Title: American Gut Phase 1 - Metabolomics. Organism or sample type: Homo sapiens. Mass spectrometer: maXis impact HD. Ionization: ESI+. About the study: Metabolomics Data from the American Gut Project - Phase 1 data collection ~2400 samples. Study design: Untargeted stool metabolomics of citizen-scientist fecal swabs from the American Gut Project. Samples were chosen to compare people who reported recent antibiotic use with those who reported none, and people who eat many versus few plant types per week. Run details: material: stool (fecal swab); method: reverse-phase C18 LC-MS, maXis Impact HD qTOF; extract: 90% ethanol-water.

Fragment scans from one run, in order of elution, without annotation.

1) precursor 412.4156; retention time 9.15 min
ms2 = [(109.1041,6),(110.0894,6),(123.1171,10),(133.1008,3),(138.0682,5),(142.9110,4),(151.0773,4),(159.1187,4),(190.1373,4),(197.2296,3),(216.1126,4),(241.2732,5),(288.2313,5),(303.2304,4),(317.2830,5),(327.2792,4),(338.3412,3),(393.2856,4),(394.3553,4),(394.4036,6),(395.4070,4),(409.3354,3),(410.3649,5),(410.4780,5),(412.4208,100)]

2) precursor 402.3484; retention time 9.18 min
ms2 = [(93.0697,8),(97.1044,11),(112.1153,6),(121.0451,7),(125.1293,7),(136.0503,9),(137.0597,17),(138.0674,49),(150.0679,5),(159.0820,8),(163.0723,9),(177.0913,44),(179.0972,8),(185.1279,7),(191.1097,5),(227.2016,15),(228.2116,9),(267.2294,6),(327.2109,10),(385.2073,6),(385.3510,6),(399.2766,7),(400.3765,4),(402.3479,100)]

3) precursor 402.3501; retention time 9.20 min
ms2 = [(85.1025,5),(123.0443,5),(123.0745,10),(137.0608,71),(138.0645,26),(150.0682,23),(177.0411,7),(177.0897,28),(190.1444,7),(245.0361,5),(246.1742,6),(283.1658,6),(355.2100,13),(370.3430,8),(386.0898,5),(400.3218,11),(400.3626,6),(402.3520,100)]

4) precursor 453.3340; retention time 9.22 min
ms2 = [(81.0689,3),(93.0700,4),(97.0676,3),(98.9845,38),(135.1158,3),(181.1590,3),(187.0375,63),(188.0413,6),(188.0683,3),(191.1042,4),(205.0493,13),(227.1878,3),(267.1694,10),(299.2417,4),(303.3230,4),(311.2981,3),(347.1299,3),(409.3589,5),(411.2703,3),(432.4107,3),(435.3746,5),(436.3771,3),(437.4139,3),(450.3702,4),(453.3313,100)]

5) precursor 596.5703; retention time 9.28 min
ms2 = [(87.0405,19),(97.0989,11),(117.0896,19),(141.1241,10),(155.1435,11),(175.1374,16),(186.1261,11),(201.1700,12),(205.1104,10),(215.1449,11),(233.1752,32),(236.2387,100),(237.2408,21),(251.1559,13),(253.2554,11),(254.2501,30),(255.2290,22),(257.9205,17),(263.7899,14),(264.2666,26),(266.2723,12),(273.1917,21),(280.2992,23),(297.2492,29),(298.2732,12),(298.3058,25),(310.3083,17),(312.2953,11),(564.3925,13),(576.5802,63),(577.5723,26),(578.5542,54),(579.5388,19),(579.9666,11),(580.5525,12),(594.5987,15)]

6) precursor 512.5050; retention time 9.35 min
ms2 = [(81.0725,7),(83.0846,5),(109.1035,5),(157.1233,6),(222.2114,9),(225.2494,5),(227.2021,27),(236.2402,50),(242.2485,19),(245.1741,6),(252.2689,44),(253.2800,8),(264.2682,99),(265.2711,19),(270.2792,20),(282.2838,11),(283.2804,6),(288.2971,7),(306.2789,6),(341.0681,6),(431.2362,10),(462.4659,8),(463.4564,5),(465.3761,5),(474.4734,17),(492.4022,6),(492.4760,100),(493.4837,25),(494.3880,5),(494.4109,5),(494.4899,59),(495.4085,9),(495.4939,16),(510.4121,22),(510.5078,10),(512.5080,79)]

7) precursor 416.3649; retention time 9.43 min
ms2 = [(79.0557,1),(82.0717,1),(94.0789,1),(121.0679,1),(122.0759,2),(123.0782,2),(135.0811,2),(137.0627,2),(139.0763,1),(150.0678,9),(151.0761,66),(152.0790,8),(163.1119,1),(164.0839,2),(165.0929,1),(175.0777,1),(176.0839,2),(177.0909,6),(178.0948,1),(187.1133,1),(189.1278,1),(191.1062,18),(192.1183,1),(205.1222,4),(206.1239,1),(219.1388,1),(229.1632,1),(262.1873,1),(272.8705,1),(318.0930,1),(373.3199,1),(378.6897,1),(397.3550,1),(413.3670,1),(414.4062,1),(416.3651,100)]

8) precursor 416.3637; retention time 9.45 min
ms2 = [(81.0701,1),(91.0539,2),(109.1048,2),(112.1136,1),(119.0850,2),(123.0831,3),(133.0676,1),(133.0867,1),(135.0765,1),(138.0704,2),(143.0301,1),(149.0606,1),(149.0959,2),(150.0663,7),(151.0759,96),(152.0819,16),(163.0736,1),(165.0887,1),(173.0926,1),(174.0955,1),(175.0832,1),(177.0910,14),(191.1087,22),(192.1115,3),(201.1209,1),(205.1238,3),(206.1297,1),(221.1478,1),(306.2569,2),(374.3327,1),(387.3270,1),(388.3286,2),(413.3741,1),(414.3809,3),(414.4229,3),(416.3639,100)]

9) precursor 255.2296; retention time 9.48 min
ms2 = [(89.0607,9),(148.1233,15),(177.0967,12),(195.2089,7),(212.2339,6),(236.2387,7),(238.1805,11),(255.2335,100)]

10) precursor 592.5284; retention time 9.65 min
ms2 = [(96.0887,3),(156.1002,5),(177.0577,5),(217.1023,5),(227.2001,9),(228.2100,4),(229.2352,6),(239.0872,6),(242.1235,5),(247.2083,6),(265.0175,4),(269.1524,4),(284.2639,5),(305.0893,6),(309.2801,4),(310.3160,4),(349.1855,3),(356.4055,6),(429.3739,4),(432.3846,6),(509.2665,3),(513.4796,4),(532.8599,6),(548.5118,3),(549.2695,5),(573.5250,4),(589.3504,4),(589.4352,7),(590.3517,6),(590.3851,7),(590.4291,4),(590.4994,18),(590.6167,3),(592.5269,100)]

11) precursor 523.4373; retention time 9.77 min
ms2 = [(81.0701,5),(83.0866,6),(101.0956,5),(185.1394,5),(227.2057,9),(228.2341,10),(237.8151,3),(238.2466,3),(242.2492,29),(249.2531,4),(252.2687,8),(254.2852,10),(256.2658,16),(266.2825,19),(268.3026,8),(270.2773,20),(271.2893,7),(284.2972,26),(294.2788,5),(298.3091,26),(299.3218,5),(302.2622,3),(302.3073,7),(342.8188,4),(384.7211,5),(468.2746,4),(479.9872,5),(490.4874,5),(508.5076,100),(508.8327,3),(509.4683,3),(509.5134,10),(516.2000,3),(521.3159,3),(521.4333,3),(523.4315,27)]

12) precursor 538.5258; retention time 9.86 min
ms2 = [(107.0925,4),(127.1109,4),(135.1187,7),(137.1219,3),(155.0841,3),(156.1372,3),(196.2089,3),(200.1196,4),(205.1931,3),(211.0819,3),(211.1510,3),(222.2240,4),(252.2687,14),(253.2707,3),(254.2595,3),(256.2766,3),(257.2646,3),(263.2383,3),(264.2696,100),(265.2742,31),(266.2763,6),(282.2793,15),(283.2857,7),(363.2204,4),(444.3662,3),(467.2343,3),(495.6042,3),(502.5057,9),(503.4990,9),(505.3350,4),(520.5111,62),(521.5160,25),(522.5219,4),(535.4340,4),(536.5162,3),(538.5220,3)]

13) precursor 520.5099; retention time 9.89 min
ms2 = [(109.0998,4),(123.1124,6),(124.9381,4),(137.1294,4),(170.1903,6),(182.1976,7),(198.2097,5),(217.9468,8),(238.2589,4),(252.2677,10),(253.2792,9),(253.3046,6),(256.2621,9),(264.2348,11),(264.2698,100),(265.2752,30),(278.2467,6),(282.2805,12),(300.0977,6),(310.7823,6),(338.1910,4),(397.2491,4),(459.4162,3),(473.4516,4),(478.4911,5),(490.9823,7),(491.5161,3),(502.5112,9),(504.3185,6),(505.5430,5),(517.1188,4),(517.3373,13),(518.3022,5),(518.4191,4),(518.4744,4),(520.5049,55)]

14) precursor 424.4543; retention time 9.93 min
ms2 = [(101.0966,3),(127.1457,4),(170.1513,4),(187.1076,2),(195.1247,3),(200.2009,5),(203.1292,3),(217.1222,5),(227.2034,2),(228.2330,11),(237.1090,2),(256.2629,3),(383.1268,3),(395.4389,3),(405.3972,4),(422.3942,4),(422.4325,7),(424.4548,100)]

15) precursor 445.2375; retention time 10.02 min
ms2 = [(118.0923,7),(198.1215,3),(199.1325,5),(217.1205,6),(354.2316,5),(357.1846,5),(399.2505,6),(442.3743,5),(443.2558,4),(443.2987,15),(445.2440,100)]

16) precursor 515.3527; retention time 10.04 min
ms2 = [(157.1217,5),(205.1905,4),(235.2135,6),(270.7049,7),(276.2137,6),(319.7865,6),(395.3531,6),(399.2554,4),(401.4112,4),(410.0526,6),(457.3432,6),(490.8017,6),(508.2003,4),(512.3440,6),(512.3923,5),(513.3061,4),(513.4670,6),(515.3552,100)]

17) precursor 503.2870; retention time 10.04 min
ms2 = [(117.0921,13),(172.1187,6),(176.1507,6),(227.0875,9),(241.1012,7),(269.0705,9),(399.2400,4),(434.9612,5),(457.2672,20),(461.2451,4),(484.4627,7),(493.7557,4),(499.8781,5),(500.3765,9),(500.4913,6),(501.2751,4),(501.3954,5),(503.2868,100)]

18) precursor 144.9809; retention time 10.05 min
ms2 = [(121.9658,100),(122.0502,3),(123.9696,4),(131.9624,15),(144.9820,52)]

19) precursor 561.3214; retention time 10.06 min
ms2 = [(87.0524,6),(109.0995,5),(124.0854,13),(175.0757,9),(184.0705,6),(187.1472,5),(195.0489,6),(220.0974,6),(262.2537,5),(264.2688,59),(266.9907,4),(279.2397,4),(282.2708,16),(283.2835,8),(298.7146,8),(299.3089,6),(310.3128,13),(335.2665,5),(428.3401,4),(473.2727,4),(502.4154,5),(513.3393,5),(515.3217,9),(516.3320,9),(522.5162,6),(529.3059,4),(544.3570,5),(546.2153,7),(546.4494,8),(546.5171,43),(556.6402,5),(558.3901,5),(559.3864,100),(559.4439,6),(559.5320,12),(561.3231,82)]

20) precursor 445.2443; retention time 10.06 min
ms2 = [(133.0829,8),(166.0939,9),(206.1993,6),(249.1375,6),(341.1950,8),(345.1891,9),(353.2037,6),(363.2343,5),(399.2360,14),(400.2410,9),(417.9183,10),(425.3634,5),(427.3555,6),(429.2293,8),(443.3343,33),(445.2382,100)]

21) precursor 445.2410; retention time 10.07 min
ms2 = [(80.0645,13),(188.0988,7),(197.1640,7),(341.1935,6),(353.2271,5),(391.2841,6),(399.2422,13),(400.2025,7),(418.3681,5),(442.4108,6),(443.2986,42),(445.2413,100)]

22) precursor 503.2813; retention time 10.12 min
ms2 = [(117.0873,4),(153.0046,5),(249.0621,4),(256.2387,7),(270.2215,6),(411.2931,6),(450.4418,4),(457.2823,7),(458.2757,7),(501.3395,31),(501.3837,9),(503.2872,100)]

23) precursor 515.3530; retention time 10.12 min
ms2 = [(81.0709,10),(135.1184,5),(147.0432,9),(165.0894,7),(194.1869,7),(247.2255,5),(265.2565,13),(282.3131,9),(336.8120,6),(355.1884,4),(469.3098,6),(512.3688,7),(512.5140,5),(513.2225,5),(513.5298,5),(515.3535,100)]

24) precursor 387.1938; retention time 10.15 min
ms2 = [(95.0877,11),(125.1318,7),(163.1504,5),(327.2147,4),(371.2203,4),(385.2573,19),(385.2754,18),(387.1987,100)]

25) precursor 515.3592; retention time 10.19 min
ms2 = [(104.9920,6),(110.1071,5),(133.0221,4),(134.0300,5),(180.9721,5),(237.1490,5),(241.9584,6),(265.2499,6),(266.2560,5),(389.3055,5),(427.2799,6),(469.3719,4),(477.3766,3),(480.8397,5),(493.0069,5),(512.4097,6),(512.4567,6),(513.3799,22),(513.5114,5),(515.3576,100)]

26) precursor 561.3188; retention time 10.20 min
ms2 = [(137.0599,7),(167.0350,6),(171.1441,4),(178.0829,4),(185.1347,10),(201.1702,7),(262.2508,6),(264.2734,14),(266.2841,7),(275.1851,8),(282.2778,5),(327.2595,4),(447.4891,8),(457.2685,3),(459.2797,5),(469.3094,6),(487.4270,3),(515.3143,8),(529.5064,6),(546.5244,6),(558.3583,4),(559.3787,100),(559.4544,6),(559.5119,10),(561.3214,88)]

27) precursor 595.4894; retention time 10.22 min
ms2 = [(80.9483,13),(95.0465,18),(121.1036,16),(132.0745,11),(142.1618,16),(170.1496,15),(231.2101,16),(280.2984,14),(298.2671,15),(298.3095,52),(307.2921,17),(311.2958,15),(316.3418,19),(415.2246,22),(419.3219,16),(525.3359,12),(533.4468,15),(544.5063,12),(545.5503,13),(555.4208,12),(562.4994,9),(562.5574,38),(563.5569,12),(574.5558,9),(578.5493,11),(580.5601,100),(581.3529,14),(581.5499,21),(592.3403,12),(592.4608,12),(593.3411,21),(593.4129,21),(593.5745,31),(595.4813,89)]

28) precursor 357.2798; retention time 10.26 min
ms2 = [(79.0537,7),(81.0711,6),(95.0879,4),(99.0441,5),(105.0662,7),(107.0853,6),(121.1047,5),(131.0946,7),(133.0802,8),(133.1030,6),(135.1194,5),(145.1027,11),(146.1065,7),(147.1194,7),(149.0932,4),(149.1322,11),(153.0942,8),(159.1135,6),(161.1292,5),(167.1074,4),(175.1069,7),(175.1455,5),(181.1221,6),(201.1676,5),(202.1667,6),(215.1408,6),(215.1782,10),(221.1439,7),(225.1578,6),(243.1789,10),(243.2122,6),(247.1751,9),(250.0403,6),(261.1903,7),(355.2798,10),(357.2762,100)]

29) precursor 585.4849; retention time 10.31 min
ms2 = [(95.0868,6),(142.0742,6),(151.0625,6),(191.9585,6),(199.1263,6),(255.2342,5),(264.2739,6),(281.2074,6),(283.2629,13),(283.8582,4),(299.2657,4),(303.2424,9),(304.2309,8),(305.2411,5),(319.1344,5),(413.9619,6),(469.2111,4),(481.4970,4),(547.5054,6),(571.4988,6),(582.2691,5),(582.4891,11),(582.8706,7),(583.3391,10),(583.4458,8),(585.4827,100)]

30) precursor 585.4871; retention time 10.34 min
ms2 = [(131.0823,5),(176.9884,7),(255.1251,7),(261.1729,6),(262.2544,6),(300.0532,9),(303.6870,3),(313.2042,6),(372.2847,5),(524.3613,7),(541.2731,4),(542.5305,5),(572.6337,4),(581.4664,6),(582.3514,6),(582.4902,6),(582.5550,5),(582.8702,7),(583.3713,9),(583.4442,8),(583.4932,6),(585.4851,100)]

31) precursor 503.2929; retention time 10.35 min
ms2 = [(183.0606,100),(457.2810,84),(458.2147,87),(458.2724,58),(500.4825,71),(501.2026,55),(501.3167,68),(501.3643,65)]

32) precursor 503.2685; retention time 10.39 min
ms2 = [(117.9583,45),(287.1846,51),(311.1867,55),(397.2616,47),(421.8941,86),(457.2769,100),(472.7099,41),(501.3026,96)]

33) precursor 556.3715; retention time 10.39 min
ms2 = [(87.0460,9),(89.0586,7),(111.1259,5),(117.0899,6),(151.1492,5),(226.2513,5),(256.2630,32),(257.2668,10),(258.2678,5),(260.8432,5),(270.2829,9),(280.3004,30),(281.2246,9),(281.2983,5),(284.2985,11),(298.2639,9),(298.3087,39),(299.3085,18),(302.3165,7),(316.3223,5),(447.2241,6),(485.1624,8),(488.7707,7),(497.2296,7),(518.5259,15),(533.6700,6),(536.5422,75),(537.5397,42),(538.5478,18),(547.9221,6),(553.3525,6),(553.5472,5),(554.3231,6),(554.4288,9),(554.4891,8),(554.5503,100)]

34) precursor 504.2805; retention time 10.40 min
ms2 = [(129.0728,23),(139.1088,22),(168.0743,28),(171.1723,35),(227.2014,17),(305.1989,30),(357.1643,31),(437.2368,21),(443.4540,20),(457.2721,100),(459.0864,25),(486.3885,19),(501.3057,39),(501.3466,18),(502.4651,17),(504.2752,31)]

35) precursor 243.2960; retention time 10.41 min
ms2 = [(85.1003,100),(127.1080,29),(127.1488,24),(130.9934,33)]

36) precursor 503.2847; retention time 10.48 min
ms2 = [(97.1016,5),(353.2213,8),(363.7439,5),(391.1097,5),(399.1834,6),(457.2887,18),(459.2851,5),(500.3528,6),(501.1442,4),(501.3110,11),(501.3444,5),(501.4135,4),(501.5150,4),(503.2817,100)]

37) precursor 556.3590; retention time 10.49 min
ms2 = [(81.0677,20),(87.0470,25),(161.0689,16),(173.1334,19),(186.1931,12),(200.2085,22),(203.1270,12),(226.2488,17),(256.2667,69),(257.2638,27),(270.2729,16),(279.1837,14),(280.2927,22),(281.3006,31),(295.2873,13),(298.3102,63),(299.3064,40),(302.3128,17),(317.3265,19),(327.2011,19),(491.5175,19),(514.4216,11),(516.9437,17),(520.5270,13),(535.1252,26),(536.5405,73),(537.5435,45),(538.1015,12),(538.5443,18),(551.2720,12),(553.3161,14),(553.3629,22),(553.8409,17),(554.4298,71),(554.5517,100),(554.6503,13)]

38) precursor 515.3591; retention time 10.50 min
ms2 = [(137.0621,6),(139.1507,7),(149.1349,8),(205.1890,12),(270.3296,10),(283.2602,5),(297.2984,6),(333.3118,6),(337.2788,6),(512.3788,5),(512.4540,8),(513.4106,4),(515.3575,100)]
